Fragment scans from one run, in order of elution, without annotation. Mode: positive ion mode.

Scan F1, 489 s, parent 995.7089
> 30 % | 801.6854
5–30 % | 184.0733 / 995.7095

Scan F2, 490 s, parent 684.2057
> 30 % | 684.2019
5–30 % | 341.0184 / 355.0696 / 429.0886
≤ 5 % | 207.0318 / 221.0851 / 267.0010 / 281.0513 / 295.1022 / 359.0246 / 400.9850

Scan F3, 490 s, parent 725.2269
> 30 % | 725.2263
5–30 % | 59.0632 / 621.0239 / 621.0555 / 628.5010 / 643.5113 / 643.5336
≤ 5 % | 427.0027 / 476.9269 / 578.5209 / 603.0191 / 665.5181 / 666.4824

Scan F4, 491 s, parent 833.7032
> 30 % | 833.6988
5–30 % | 184.0735
≤ 5 % | 185.0762 / 650.4995 / 650.5832 / 653.6520 / 654.6462 / 670.6564 / 671.6618 / 773.5179 / 774.5319 / 774.5744 / 774.6414 / 775.6086 / 775.6474 / 804.1267

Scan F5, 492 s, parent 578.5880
> 30 % | 550.6279 / 560.5756 / 578.5815
5–30 % | 266.2848 / 284.2971 / 298.3519 / 312.3232 / 384.2397
≤ 5 % | 296.3374 / 384.2297

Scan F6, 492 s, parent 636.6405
> 30 % | 601.5225 / 618.6161 / 636.6375
5–30 % | 59.0631 / 264.2649 / 339.2902 / 601.4686 / 619.5198
≤ 5 % | 250.2508 / 337.2776 / 339.8849 / 600.6088

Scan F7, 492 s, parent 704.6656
> 30 % | 704.6639
5–30 % | 59.0625
≤ 5 % | 184.0736 / 185.0765 / 262.2488 / 628.6047 / 646.6011 / 702.4050

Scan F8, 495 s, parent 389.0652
> 30 % | 195.0359
5–30 % | 116.9679 / 371.0529 / 389.0632
≤ 5 % | 134.9783

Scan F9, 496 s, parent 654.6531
> 30 % | 59.0623 / 581.2386 / 591.5891 / 619.5557 / 637.2982
5–30 % | 59.0694 / 122.0858 / 195.0347 / 250.2473 / 250.2629 / 265.2890 / 311.3087 / 339.2998 / 354.3067 / 591.5663 / 591.6140 / 596.5970 / 609.5764 / 609.6024 / 636.5794 / 636.6205 / 637.4807

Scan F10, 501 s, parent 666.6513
> 30 % | 666.6449
5–30 % | 59.0630 / 369.3405 / 631.5584 / 648.6241
≤ 5 % | 264.2711 / 282.2836 / 311.2953 / 337.2735 / 341.2985 / 590.5832 / 630.6082 / 649.5600

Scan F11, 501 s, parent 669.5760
> 30 % | 669.5666
5–30 % | 59.0632 / 651.6398
≤ 5 % | 195.0348 / 284.2651 / 300.2749 / 311.3013 / 475.3514 / 633.6146 / 633.6289 / 634.5957 / 651.6072 / 652.5778

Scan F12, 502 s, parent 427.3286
> 30 % | 427.3303
5–30 % | 162.9484 / 232.9939 / 264.2712 / 418.3197
≤ 5 % | 118.9223 / 136.9288 / 166.0672 / 184.0732 / 195.0350 / 222.0137 / 240.0293 / 344.9810 / 366.9785 / 412.3221 / 418.8242

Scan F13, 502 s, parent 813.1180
> 30 % | 264.2689 / 632.6334 / 794.6852
5–30 % | 184.0752 / 614.6240 / 633.6362 / 650.6455 / 795.6846
≤ 5 % | 282.2774

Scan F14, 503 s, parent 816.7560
> 30 % | 184.0733 / 185.0765
5–30 % | 758.5646 / 798.6917 / 814.0714

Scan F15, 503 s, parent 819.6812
> 30 % | 184.0723 / 185.0752 / 761.5851 / 815.6975
5–30 % | 186.0774 / 187.0824 / 640.5959 / 760.5460 / 801.6869 / 802.6743 / 816.7018 / 816.7300
≤ 5 % | 800.6622 / 801.6544 / 801.7136 / 816.6708

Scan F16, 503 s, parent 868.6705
> 30 % | 810.5982 / 868.6699
5–30 % | 184.0743
≤ 5 % | 837.7123

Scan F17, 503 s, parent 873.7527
> 30 % | 815.6995
5–30 % | 184.0740 / 873.7526

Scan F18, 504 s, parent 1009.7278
> 30 % | 815.7004
5–30 % | 184.0738 / 1009.7245

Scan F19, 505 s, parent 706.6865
> 30 % | 512.4459 / 706.6787
5–30 % | 59.0628 / 184.0738 / 643.6248
≤ 5 % | 84.0818 / 195.0377 / 648.6421

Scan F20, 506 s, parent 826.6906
> 30 % | 184.0734 / 815.6968
5–30 % | 654.6138 / 778.6079 / 816.7009
≤ 5 % | 768.5900

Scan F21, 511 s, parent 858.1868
> 30 % | 184.0726 / 815.7012 / 837.6815
5–30 % | 185.0713 / 195.0372 / 237.0860 / 645.6168 / 654.6204 / 717.6124 / 778.6159 / 816.7096 / 823.6657 / 838.6875 / 841.6166 / 858.1849
≤ 5 % | 762.5043 / 779.6127 / 798.6127

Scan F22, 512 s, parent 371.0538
> 30 % | 116.9701 / 195.0360
5–30 % | 59.0640 / 134.9771 / 152.9924 / 232.9831 / 268.9557 / 310.9767 / 310.9963 / 328.9911 / 329.0149 / 353.0332
≤ 5 % | 147.0744 / 150.8536 / 293.0104 / 353.2494

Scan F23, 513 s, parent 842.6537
> 30 % | 184.0736 / 195.0360
5–30 % | 116.9690 / 784.5825 / 824.6946
≤ 5 % | 185.0758 / 630.6239 / 662.6509

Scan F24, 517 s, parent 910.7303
> 30 % | 852.6801 / 910.7198
5–30 % | 184.0730 / 875.6982

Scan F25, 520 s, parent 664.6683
> 30 % | 646.6409 / 664.6686
5–30 % | 59.0629 / 278.2865 / 279.2915 / 628.6381 / 647.5441
≤ 5 % | 262.2547 / 280.2905 / 297.3019 / 616.6355 / 629.5400

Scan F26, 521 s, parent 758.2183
> 30 % | 184.0735 / 758.2206
5–30 % | 281.0532 / 341.0175 / 415.0380 / 429.0876 / 503.1087
≤ 5 % | 221.0802 / 299.0635 / 355.0687 / 503.0907

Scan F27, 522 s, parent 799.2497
> 30 % | 217.0183 / 411.0445 / 605.0758 / 799.2448
5–30 % | 59.0625 / 184.0722 / 587.0575 / 781.5516
≤ 5 % | 781.0955

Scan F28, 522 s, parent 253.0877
> 30 % | 59.0633 / 116.9688 / 195.0365
5–30 % | 253.0908
≤ 5 % | 134.9786

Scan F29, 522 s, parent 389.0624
> 30 % | 195.0368
5–30 % | 116.9685 / 371.0554 / 389.0669
≤ 5 % | 134.9786

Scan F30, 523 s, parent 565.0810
> 30 % | 371.0545
5–30 % | 195.0359 / 311.0024 / 329.0075

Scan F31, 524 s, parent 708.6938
> 30 % | 708.6948
5–30 % | 59.0635 / 645.6401 / 663.4428 / 667.3309
≤ 5 % | 279.2757 / 386.3452 / 495.2700 / 551.3282 / 607.3900 / 644.6367 / 645.6151 / 650.6456 / 651.2988 / 655.5579 / 663.6465 / 667.2455 / 667.3670 / 673.5505 / 673.5785 / 691.4745 / 691.5884

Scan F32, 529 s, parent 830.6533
> 30 % | 184.0733 / 195.0361
5–30 % | 185.0771
≤ 5 % | 812.7100

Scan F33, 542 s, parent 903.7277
> 30 % | 195.0363 / 253.0888 / 709.3732 / 844.6002 / 844.6297
5–30 % | 59.0622 / 184.0738 / 185.0761 / 254.0908 / 604.5408 / 693.3495 / 706.7175 / 709.4048 / 709.5362 / 709.5709 / 709.6822 / 709.7020 / 720.6168 / 720.6482 / 843.5762 / 843.6132 / 886.7427

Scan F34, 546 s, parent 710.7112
> 30 % | 710.7114
5–30 % | 59.0633 / 647.6510 / 665.6624
≤ 5 % | 264.2681 / 278.2845 / 279.2877 / 629.6370 / 634.6614 / 646.6539 / 652.6525

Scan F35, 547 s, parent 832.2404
> 30 % | 832.2371
5–30 % | 184.0747 / 281.0506 / 355.0682 / 429.0867 / 649.5132 / 773.5038
≤ 5 % | 147.0670 / 221.0843 / 266.9953 / 295.0983 / 299.0619 / 341.0192 / 415.0338 / 503.1116 / 519.4351 / 577.1196 / 600.5045 / 601.4985 / 627.5275 / 709.3713 / 815.2034

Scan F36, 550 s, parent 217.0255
> 30 % | 98.9780 / 111.0445 / 155.0708 / 173.0816 / 175.9838
5–30 % | 55.0583 / 83.0479 / 113.0600 / 115.9628 / 116.9488 / 127.0735 / 133.9766 / 143.9724 / 156.9683 / 157.9716 / 158.0204 / 199.0915 / 199.1107 / 199.1655

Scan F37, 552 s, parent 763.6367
> 30 % | 184.0724 / 646.6506
5–30 % | 59.0645 / 185.0752 / 264.2677 / 278.2792 / 371.0590 / 604.5409 / 628.6320 / 664.6649 / 681.5860
≤ 5 % | 282.2773

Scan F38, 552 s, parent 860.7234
> 30 % | 860.7162
5–30 % | 195.0362 / 561.4448 / 563.4648 / 573.4883 / 575.5070 / 587.4606 / 843.6931
≤ 5 % | 184.0713 / 277.2093 / 397.3829 / 545.4559 / 547.4737 / 549.4847 / 565.4827 / 589.4919 / 601.5115 / 603.5367 / 615.5040 / 777.5408 / 802.6799 / 843.7276

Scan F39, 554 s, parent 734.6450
> 30 % | 369.3525 / 734.6403
5–30 % | 184.0732 / 461.3630 / 549.4935 / 575.5042 / 717.5974
≤ 5 % | 195.0367 / 287.2720 / 303.2311 / 389.0666 / 435.3526 / 437.3659 / 463.3733 / 551.5045 / 609.2681 / 627.2751 / 671.5577 / 671.5890 / 699.5811 / 716.6307 / 716.7022

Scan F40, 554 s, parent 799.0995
> 30 % | 217.0179 / 411.0462 / 605.0762
5–30 % | 780.7187 / 799.1024
≤ 5 % | 587.0615

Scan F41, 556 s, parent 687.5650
> 30 % | 360.3524 / 640.6243 / 687.5683
5–30 % | 300.2980 / 319.2295 / 652.6085

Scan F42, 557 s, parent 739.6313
> 30 % | 467.4068 / 522.4639 / 641.6149 / 680.6343 / 681.6141
5–30 % | 59.0620 / 59.0659 / 59.0801 / 440.3802 / 441.3862 / 641.5773 / 680.5975

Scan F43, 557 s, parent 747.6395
> 30 % | 747.6318
5–30 % | 474.3615 / 524.4760 / 553.6175 / 640.6400
≤ 5 % | 59.0627 / 88.0791 / 90.0570 / 184.0652 / 184.0776 / 185.0718 / 195.0313 / 473.3603 / 501.3754 / 502.3793 / 502.4051 / 523.4772 / 553.5859 / 641.6522 / 712.6257

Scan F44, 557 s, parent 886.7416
> 30 % | 886.7418
5–30 % | 565.4928 / 575.5037 / 587.4638 / 589.4820 / 599.5024 / 601.5178 / 613.4847 / 869.7175
≤ 5 % | 184.0714 / 277.2157 / 313.2644 / 541.4273 / 549.4758 / 563.4609 / 573.4888 / 575.5410 / 577.5311 / 591.4960 / 603.5443 / 615.4922 / 883.9152

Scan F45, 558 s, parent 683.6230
> 30 % | 369.3518 / 370.3554 / 683.6283
5–30 % | 367.3350 / 368.3394 / 648.5827
≤ 5 % | 666.5848

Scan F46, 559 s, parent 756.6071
> 30 % | 696.5811 / 756.6019
5–30 % | 337.2418
≤ 5 % | 184.0730 / 355.2522 / 397.2938 / 411.3538 / 636.5223 / 640.6245

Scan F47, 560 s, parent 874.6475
> 30 % | 217.0179 / 680.6210 / 874.6469

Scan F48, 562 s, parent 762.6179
> 30 % | 465.3937 / 491.4098 / 573.4874 / 680.6208
5–30 % | 184.0735 / 463.3767 / 467.4101 / 489.3929 / 493.4189 / 517.4260 / 519.4424 / 545.4561 / 547.4718 / 575.5038 / 601.5175 / 702.5994 / 745.6328

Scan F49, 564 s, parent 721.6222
> 30 % | 721.6226
5–30 % | 59.0629 / 580.5336
≤ 5 % | 163.1595 / 184.0730 / 305.2469 / 370.3538 / 579.5253 / 663.5728 / 686.6238 / 686.7095

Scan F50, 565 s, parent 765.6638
> 30 % | 680.6242 / 765.6691
5–30 % | 550.4750 / 703.5974
≤ 5 % | 59.0636 / 344.2638 / 467.3962 / 468.4097 / 470.4233 / 549.4600 / 578.5170 / 580.5271 / 580.5441 / 624.5081 / 689.5846 / 748.6331

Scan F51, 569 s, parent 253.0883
> 30 % | 59.0634 / 116.9682 / 195.0363
5–30 % | 134.9779 / 253.0902

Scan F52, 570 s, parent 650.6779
> 30 % | 650.6766
5–30 % | 282.3159 / 368.3893 / 632.6664
≤ 5 % | 264.2644 / 268.2979 / 282.2862 / 296.3326 / 300.3266 / 354.3752 / 615.6448 / 633.6422

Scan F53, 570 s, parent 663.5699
> 30 % | 295.2245 / 369.3511 / 663.5623
5–30 % | 277.2144 / 294.2150 / 495.2665 / 607.3854
≤ 5 % | 147.1153 / 149.1307 / 161.1303 / 257.2280 / 551.3207

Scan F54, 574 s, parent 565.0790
> 30 % | 371.0544
5–30 % | 195.0364 / 329.0068 / 565.0784
≤ 5 % | 353.0453

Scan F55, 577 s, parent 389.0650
> 30 % | 195.0362
5–30 % | 116.9682 / 371.0535 / 389.0637

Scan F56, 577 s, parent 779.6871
> 30 % | 744.6234
5–30 % | 59.0625 / 193.0169 / 221.0466 / 222.0482 / 264.2861 / 462.3007 / 474.3203 / 491.3403 / 492.3304 / 551.5126 / 573.4796 / 578.5078 / 761.7507 / 762.6249 / 762.6587
≤ 5 % | 209.0104 / 461.2983 / 508.4532 / 576.5242 / 577.5036 / 732.6000

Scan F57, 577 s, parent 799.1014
> 30 % | 217.0180 / 411.0457
5–30 % | 605.0731 / 799.0989
≤ 5 % | 587.0613

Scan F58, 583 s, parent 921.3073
> 30 % | 921.3109
5–30 % | 221.0848 / 222.0860 / 295.1048 / 603.5383 / 667.4666
≤ 5 % | 207.0287 / 281.0560 / 296.1074 / 369.1263 / 370.1109 / 370.1295 / 575.5212 / 599.5108 / 601.5006 / 601.5215 / 602.5297 / 621.5070 / 651.5484 / 904.3091 / 904.7527 / 918.7316

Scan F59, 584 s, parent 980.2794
> 30 % | 786.5909 / 980.2733
5–30 % | 184.0731 / 281.0513 / 355.0724 / 429.0870 / 503.1021 / 786.6348
≤ 5 % | 221.0851 / 341.0176 / 359.0358 / 415.0336 / 503.1225 / 785.5834 / 897.7080 / 898.7232 / 944.7979

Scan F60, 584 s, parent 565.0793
> 30 % | 371.0535
5–30 % | 195.0368 / 310.9972 / 329.0052 / 565.0827

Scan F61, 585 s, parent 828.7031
> 30 % | 810.7679 / 828.7010
5–30 % | 530.5291 / 533.4561 / 573.4863
≤ 5 % | 184.0755 / 236.2383 / 262.2475 / 264.2685 / 507.4360 / 529.4194 / 531.4368 / 535.4767 / 547.4705 / 557.4606 / 561.4869 / 571.4652 / 575.5016 / 599.5020 / 605.5414 / 811.6811 / 821.6656

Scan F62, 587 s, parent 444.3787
> 30 % | 59.0605 / 59.0647 / 384.2291 / 427.3912
5–30 % | 136.0851 / 165.0918 / 185.1212 / 233.1441 / 384.2000 / 409.3264

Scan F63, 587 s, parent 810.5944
> 30 % | 810.6006
5–30 % | 184.0739 / 551.5030
≤ 5 % | 125.0009 / 521.4602 / 523.4733 / 537.4526 / 537.4967 / 549.4846 / 579.5496 / 627.5268 / 751.5161 / 807.9882

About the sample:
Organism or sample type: Homo sapiens
Time: baseline
Treatment: before aromatase inhibitor therapy
Method: positive mode
Material: serum
Clinical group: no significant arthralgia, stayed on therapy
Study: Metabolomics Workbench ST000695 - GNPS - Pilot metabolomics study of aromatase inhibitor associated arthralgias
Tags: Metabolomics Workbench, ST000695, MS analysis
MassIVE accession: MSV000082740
